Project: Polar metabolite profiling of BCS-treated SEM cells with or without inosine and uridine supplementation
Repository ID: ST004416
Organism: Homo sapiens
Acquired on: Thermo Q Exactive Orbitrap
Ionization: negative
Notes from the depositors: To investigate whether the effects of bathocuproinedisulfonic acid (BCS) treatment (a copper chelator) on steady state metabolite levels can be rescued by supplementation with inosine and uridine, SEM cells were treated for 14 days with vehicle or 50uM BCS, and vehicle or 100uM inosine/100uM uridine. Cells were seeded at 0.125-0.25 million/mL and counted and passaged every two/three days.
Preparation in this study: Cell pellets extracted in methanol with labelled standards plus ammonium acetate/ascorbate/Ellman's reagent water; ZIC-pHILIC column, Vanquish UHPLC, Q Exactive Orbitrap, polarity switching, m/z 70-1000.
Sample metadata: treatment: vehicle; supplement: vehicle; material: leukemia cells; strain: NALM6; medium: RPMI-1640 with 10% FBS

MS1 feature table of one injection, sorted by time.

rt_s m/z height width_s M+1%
427 143.036 9.1e4 10 -
428 128.984 3.8e5 10 -
428 185.010 3.4e5 8 -
428 848.607 1.9e5 17 -
429 295.885 2.8e5 12 -
429 101.005 2.0e5 6 -
429 90.028 1.0e5 7 -
429 100.988 9.7e4 19 -
429 422.003 9.4e4 9 -
429 118.006 9.2e4 19 -
429 96.960 8.0e4 12 -
431 95.980 1.8e5 63 -
431 288.975 1.8e5 24 -
431 310.998 1.6e5 8 -
431 315.057 1.5e5 13 -
431 155.036 1.1e5 12 -
432 343.052 9.4e5 16 14
432 354.057 2.3e5 23 -
432 153.032 2.2e5 28 -
432 330.021 2.2e5 9 -
432 123.903 2.2e5 16 -
432 276.041 1.2e5 9 -
432 122.087 8.2e4 12 -
433 76.970 3.8e5 56 -
433 367.033 3.3e5 16 -
433 297.883 2.2e5 16 -
433 101.005 1.9e5 10 -
433 339.038 1.4e5 5 -
433 183.031 1.4e5 14 -
433 341.975 1.3e5 9 -
433 393.981 1.3e5 15 -
433 127.022 1.2e5 12 -
433 171.104 1.1e5 10 -
433 201.983 1.0e5 7 -
434 80.965 1.3e6 54 -
434 281.051 1.1e6 32 -
434 380.052 5.3e5 31 -
434 305.032 3.3e5 23 -
434 363.074 1.7e5 17 -
434 361.058 1.0e5 12 -
434 156.014 9.4e4 14 -
434 111.021 9.1e4 10 -
435 323.043 1.5e6 17 -
435 160.026 1.9e5 15 -
435 277.943 1.8e5 27 -
435 395.008 1.4e5 12 -
435 413.020 1.0e5 12 -
436 100.040 2.3e5 15 -
436 349.022 1.7e5 15 -
436 81.046 1.3e5 22 -
436 198.987 1.2e5 9 -
436 366.036 1.2e5 8 -
438 249.062 2.7e5 30 -
438 128.984 2.2e5 10 -
438 248.973 1.3e5 17 -
438 140.037 9.6e4 16 -
439 353.053 1.4e6 62 -
439 350.042 6.8e5 15 -
439 316.036 5.2e5 23 -
439 333.027 4.3e5 22 -
439 391.069 4.0e5 25 -
439 169.009 3.8e5 118 -
439 375.998 3.8e5 18 -
439 166.055 3.0e5 68 -
439 331.029 3.0e5 13 -
439 846.591 1.6e5 25 -
440 322.047 4.3e5 15 -
440 197.023 3.5e5 15 -
440 421.043 2.2e5 23 -
440 290.041 2.1e5 21 -
440 253.057 1.7e5 17 -
440 421.079 1.4e5 16 -
440 343.029 1.2e5 7 -
441 318.096 1.1e6 15 -
441 275.980 1.8e5 7 -
441 72.017 9.9e4 9 -
441 316.117 9.3e4 7 -
442 256.096 4.8e5 17 -
442 288.041 4.5e5 20 -
442 439.090 2.0e5 15 -
442 397.043 2.0e5 16 -
442 352.069 1.8e5 24 -
442 139.024 1.5e5 22 -
442 169.989 1.1e5 14 -
442 389.055 1.1e5 10 -
443 289.037 1.7e6 24 -
443 402.117 6.7e5 14 -
443 439.148 5.5e5 14 27
443 202.974 3.6e5 16 -
443 250.029 2.8e5 18 -
443 332.031 2.0e5 15 -
443 313.018 1.4e5 8 -
443 153.020 1.4e5 28 -
443 215.978 1.2e5 14 -
444 144.969 1.4e6 6 -
444 420.128 4.3e5 13 -
444 378.037 2.4e5 22 -
444 204.971 2.2e5 7 -
444 220.984 1.9e5 9 -
444 285.025 1.8e5 30 -
444 131.000 1.7e5 24 -
444 406.009 1.5e5 17 -
444 114.999 1.4e5 7 -
446 308.099 2.7e5 18 -
446 167.990 1.9e5 32 -
446 438.094 1.8e5 13 -
446 401.109 1.3e5 9 -
447 130.052 1.4e6 22 -
447 344.031 5.4e5 22 -
447 361.022 2.6e5 8 -
447 432.127 2.5e5 10 -
447 183.992 1.7e5 9 -
447 193.009 1.5e5 23 -
448 379.033 7.5e5 22 -
448 461.074 2.1e5 9 -
448 377.053 1.8e5 25 -
448 331.555 1.7e5 7 -
449 664.119 9.0e5 16 29
449 145.033 7.7e5 13 -
449 145.000 5.2e5 17 -
449 144.994 4.3e5 11 -
449 376.041 2.8e5 17 -
449 170.011 2.2e5 31 -
449 419.065 2.2e5 20 -
449 246.057 1.9e5 7 -
450 132.869 8.9e5 40 -
450 144.997 7.3e5 15 -
450 145.035 6.7e5 11 -
450 222.992 3.9e5 18 -
451 145.025 1.1e6 18 -
451 305.015 4.3e5 18 -
451 232.984 3.8e5 11 -
451 495.079 3.5e5 68 -
451 346.031 2.9e5 18 -
452 338.045 7.0e5 20 -
452 158.995 5.8e5 30 -
452 448.122 3.3e5 20 -
452 214.013 2.3e5 18 -
454 134.866 6.9e5 29 -
454 319.031 6.9e5 25 -
454 231.063 2.8e5 7 -
454 367.069 2.8e5 23 -
454 279.072 2.7e5 8 -
454 136.864 2.3e5 16 -
454 282.054 2.0e5 14 -
455 175.016 1.7e6 21 -
455 329.032 7.0e5 15 -
455 223.046 3.5e5 33 -
455 135.034 2.9e5 9 -
456 144.968 1.6e6 7 -
456 160.993 1.1e6 16 -
456 215.033 8.5e5 26 -
456 144.003 7.0e5 15 -
456 130.063 6.2e5 17 -
456 86.001 5.7e5 15 -
456 123.063 5.3e5 14 -
456 199.026 3.3e5 14 -
456 99.007 1.7e5 32 -
457 216.994 1.7e6 13 -
457 321.046 1.6e6 22 -
457 366.057 1.5e6 15 -
457 118.052 1.2e6 16 -
457 219.052 1.1e6 30 -
457 338.062 9.5e5 17 -
457 145.004 8.6e5 15 -
457 165.048 8.6e5 9 -
457 233.067 7.6e5 14 -
457 369.085 7.4e5 14 -
457 183.007 5.9e5 20 -
457 382.965 4.8e5 17 -
457 217.036 4.7e5 14 -
457 291.072 3.8e5 26 -
457 201.018 3.8e5 17 -
457 143.036 3.4e5 24 -
457 395.064 3.3e5 17 -
457 207.052 2.5e5 15 -
457 137.026 2.3e5 20 -
457 217.031 2.2e5 26 -
458 112.989 1.4e6 24 -
458 145.063 1.4e6 7 -
458 334.076 1.0e6 45 -
458 125.026 9.1e5 17 -
458 83.014 8.9e5 26 -
458 196.987 8.7e5 20 -
458 92.928 7.6e5 13 -
458 275.041 6.8e5 16 -
458 305.051 6.4e5 18 -
458 244.023 6.2e5 22 -
458 155.036 6.1e5 16 -
458 409.099 5.8e5 38 -
458 94.925 5.7e5 14 -
458 371.047 4.6e5 21 -
458 295.067 3.5e5 25 -
458 320.051 3.5e5 24 -
458 331.088 3.4e5 8 -
458 178.976 3.1e5 21 -
458 166.016 3.1e5 41 -
458 578.949 3.0e5 13 -
458 245.007 2.9e5 15 -
458 72.993 2.7e5 43 -
459 308.067 1.7e6 14 -
459 174.964 1.7e6 7 -
459 357.068 1.7e6 10 -
459 391.088 1.0e6 14 -
459 75.009 9.8e5 9 -
459 401.057 7.8e5 10 -
459 124.989 6.5e5 10 -
459 148.035 4.7e5 31 -
459 145.031 4.7e5 22 -
459 178.033 4.2e5 15 -
459 278.002 3.5e5 13 -
459 200.026 3.5e5 14 -
459 250.029 3.0e5 9 -
459 127.041 2.8e5 10 -
459 423.059 2.6e5 24 -
459 115.000 2.1e5 8 -
460 278.998 1.5e6 15 -
460 390.036 1.1e6 26 -
460 247.046 1.0e6 32 -
460 215.057 7.0e5 15 -
460 228.010 6.4e5 16 -
460 175.043 5.0e5 7 -
460 451.090 4.6e5 22 -
460 263.041 4.3e5 30 -
460 269.014 4.2e5 10 -
460 73.029 4.1e5 18 -
460 382.067 3.7e5 16 -
460 134.896 2.9e5 28 -
460 198.984 2.7e5 25 -
460 246.020 2.4e5 13 -
460 152.997 2.4e5 40 -
460 393.981 1.7e5 17 -
462 235.046 1.6e6 24 -
462 145.028 7.3e5 22 -
462 356.055 3.8e5 16 -
462 191.037 3.3e5 17 -
462 345.068 2.7e5 6 -
462 329.073 2.6e5 6 -
462 163.062 2.6e5 12 -
463 237.062 4.3e5 21 -
463 469.100 2.5e5 15 -
463 112.014 2.5e5 20 -
463 382.079 2.4e5 9 -
463 203.015 1.9e5 7 -
464 346.056 8.6e5 20 -
464 193.036 3.3e5 25 -
464 187.026 3.2e5 23 -
464 244.988 1.8e5 9 -
465 348.062 1.2e6 24 -
465 174.966 9.5e5 7 -
465 175.051 3.0e5 10 -
465 223.000 2.8e5 17 -
465 497.095 2.5e5 16 -
465 368.088 2.0e5 6 -
465 229.036 1.8e5 14 -
466 383.064 1.4e6 21 16
466 439.090 6.8e5 15 -
466 75.009 5.8e5 7 -
466 402.014 5.5e5 10 -
466 381.084 5.0e5 16 -
466 249.062 3.8e5 22 -
466 700.079 3.7e5 14 -
466 144.971 3.3e5 7 -
466 435.094 2.2e5 6 -
466 185.005 2.0e5 7 -
467 255.992 1.3e6 12 -
467 139.986 1.0e6 16 -
467 698.082 8.2e5 16 -
467 212.003 3.9e5 13 -
467 477.069 2.3e5 9 -
467 224.941 2.2e5 8 -
467 226.939 1.5e5 8 -
467 335.027 1.4e5 12 -
469 340.061 5.6e5 25 25
469 171.008 4.8e5 15 -
469 270.946 3.3e5 10 -
469 312.172 1.8e5 10 -
469 127.041 1.6e5 10 -
469 330.052 1.4e5 9 -
469 92.048 1.3e5 10 -
470 576.031 4.0e5 15 -
470 256.949 4.0e5 14 -
470 168.044 3.9e5 22 -
470 432.024 3.7e5 13 -
470 272.944 2.5e5 15 -
470 138.016 1.8e5 9 -
470 215.978 1.4e5 14 -
470 78.919 1.2e5 8 -
470 137.008 1.2e5 7 -
471 383.985 8.8e5 15 -
471 563.949 5.4e5 20 30
471 331.048 4.5e5 17 -
471 377.072 2.8e5 13 -
471 318.096 2.7e5 17 -
471 409.079 2.3e5 16 -
471 322.050 1.5e5 14 -
471 153.032 1.5e5 13 -
471 363.074 1.5e5 10 -
471 148.995 1.2e5 9 -
471 290.088 1.2e5 9 -
472 461.074 8.2e5 18 -
472 255.233 7.8e5 24 -
472 254.951 2.8e5 18 -
472 116.984 2.3e5 16 -
472 87.045 1.7e5 8 -
472 275.092 1.4e5 10 -
472 243.051 1.2e5 6 -
473 419.064 5.3e5 15 -
473 287.041 5.1e5 17 -
473 75.009 4.5e5 10 -
473 242.176 2.3e5 13 -
473 699.084 2.1e5 13 -
473 377.053 2.0e5 15 -
473 854.134 1.7e5 9 -
473 395.083 1.5e5 9 -
474 445.043 3.8e5 10 -
474 123.010 3.6e5 9 -
474 126.021 3.1e5 23 -
474 98.025 1.7e5 17 -
474 363.093 1.4e5 13 -
474 95.014 9.4e4 5 -
475 540.053 1.6e6 13 20
475 167.000 6.0e5 9 -
475 465.069 3.9e5 16 -
475 303.465 3.0e5 7 -
475 384.989 1.7e5 9 -
477 197.809 1.3e6 16 -
477 195.812 1.2e6 3 -
477 229.987 1.1e6 3 -
477 408.059 1.0e6 18 28
477 307.989 9.4e5 5 -
477 379.068 8.5e5 6 -
477 199.806 7.3e5 15 -
477 410.960 7.2e5 6 -
477 409.043 7.2e5 14 -
477 380.052 6.7e5 3 -
477 232.984 6.2e5 14 -
477 110.992 6.0e5 5 -
477 308.981 5.8e5 7 -
477 417.048 5.4e5 7 -
477 362.053 5.0e5 6 -
477 437.074 4.4e5 14 -
477 260.992 4.4e5 5 -
477 122.992 3.5e5 3 -
477 378.047 3.5e5 7 -
477 276.987 2.9e5 15 -
477 155.994 2.8e5 12 -
477 495.079 2.7e5 16 -
477 316.035 2.6e5 5 -
477 362.993 2.6e5 8 -
477 408.047 2.2e5 14 -
477 184.980 2.2e5 18 -
477 151.982 2.2e5 17 -
477 234.981 1.9e5 9 -
477 463.053 1.7e5 6 -
477 494.083 1.4e5 8 -
477 118.016 1.3e5 12 -
477 128.000 1.2e5 14 -
477 137.037 1.1e5 8 -
478 346.046 1.1e6 7 -
478 318.052 6.3e5 12 -
478 407.063 5.0e5 17 -
478 127.053 4.3e5 7 -
478 108.013 3.2e5 8 -
478 146.047 2.5e5 12 -
478 210.034 2.5e5 23 -
478 136.864 2.1e5 17 -
479 429.048 1.5e6 8 22
479 449.074 1.2e6 15 -
479 201.022 1.2e6 30 -
479 392.052 7.8e5 8 -
479 479.085 6.8e5 7 -
479 317.032 6.7e5 8 -
479 365.036 6.3e5 8 -
479 421.062 6.1e5 14 -
479 369.057 5.1e5 8 -
479 507.079 4.8e5 3 -
479 165.020 4.4e5 8 -
479 218.068 3.8e5 6 -
479 283.264 3.7e5 20 -
479 448.077 3.7e5 6 -
479 76.970 3.3e5 17 -
480 838.139 1.6e6 9 -
480 489.069 6.8e5 8 -
480 428.052 4.4e5 6 -
481 174.961 1.3e6 5 -
481 607.938 1.2e6 10 -
481 189.005 1.1e6 28 -
481 203.021 1.0e6 8 -
481 333.046 3.4e5 6 -
482 363.057 1.4e6 7 -
484 535.074 8.9e5 3 -
484 130.016 8.4e5 26 -
484 125.008 6.3e5 10 -
484 374.053 5.9e5 5 -
485 271.004 1.7e6 22 -
485 487.200 1.3e6 18 -
485 173.926 1.3e6 14 -
485 79.957 7.3e5 21 -
486 499.050 1.5e6 9 -
